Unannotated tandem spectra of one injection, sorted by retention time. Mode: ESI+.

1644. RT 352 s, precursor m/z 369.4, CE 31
above 50% of base peak: m/z 135.2, 147.2, 161.2, 189.2, 203.2, 233.3, 243.3, 257.3, 259.4, 287.3

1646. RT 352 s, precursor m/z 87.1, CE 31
above 50% of base peak: m/z 55.1
15-50%: m/z 69.1
below 15%: m/z 57.2

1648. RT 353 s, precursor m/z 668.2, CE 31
above 50% of base peak: m/z 369.3, 370.3
15-50%: m/z 650.2
below 15%: m/z 288.9, 289.9, 321.4, 322.4, 505.0, 636.3, 649.5

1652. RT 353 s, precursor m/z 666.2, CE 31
above 50% of base peak: m/z 321.3, 647.6
15-50%: m/z 491.3, 505.4, 604.2, 605.0, 607.0, 633.6, 635.6, 646.6

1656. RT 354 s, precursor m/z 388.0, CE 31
above 50% of base peak: m/z 341.4, 355.0, 359.0, 370.6, 371.2
15-50%: m/z 296.5, 326.9, 356.3, 357.3, 369.5

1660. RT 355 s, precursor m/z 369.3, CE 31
above 50% of base peak: m/z 147.2, 161.1, 189.1, 203.1, 233.3, 243.2, 257.2, 259.3, 287.3
15-50%: m/z 135.2

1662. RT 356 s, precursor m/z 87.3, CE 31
above 50% of base peak: m/z 55.1, 69.2
below 15%: m/z 57.2

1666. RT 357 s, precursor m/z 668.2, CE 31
above 50% of base peak: m/z 369.3, 370.4
15-50%: m/z 650.3
below 15%: m/z 288.8, 290.0, 361.2, 433.1, 434.0, 649.5

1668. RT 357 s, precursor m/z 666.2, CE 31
above 50% of base peak: m/z 603.7, 604.7, 605.7, 633.3, 647.4
15-50%: m/z 469.7, 609.4, 621.3, 634.6, 651.3

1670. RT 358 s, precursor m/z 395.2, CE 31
above 50% of base peak: m/z 153.1
15-50%: m/z 264.9
below 15%: m/z 264.2

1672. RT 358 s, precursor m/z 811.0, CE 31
above 50% of base peak: m/z 417.3

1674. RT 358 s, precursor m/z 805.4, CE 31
above 50% of base peak: m/z 607.3, 785.6
15-50%: m/z 410.3, 606.3, 744.7, 758.9, 760.6, 788.0, 788.9, 805.2

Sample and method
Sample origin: Rattus norvegicus
Acquired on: Thermo Q Exactive Orbitrap
Material: brain tissue
Method: positive mode, reversed phase C18-PFP
Run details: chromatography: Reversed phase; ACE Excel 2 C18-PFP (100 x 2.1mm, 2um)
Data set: Cocaine administration and withdrawal
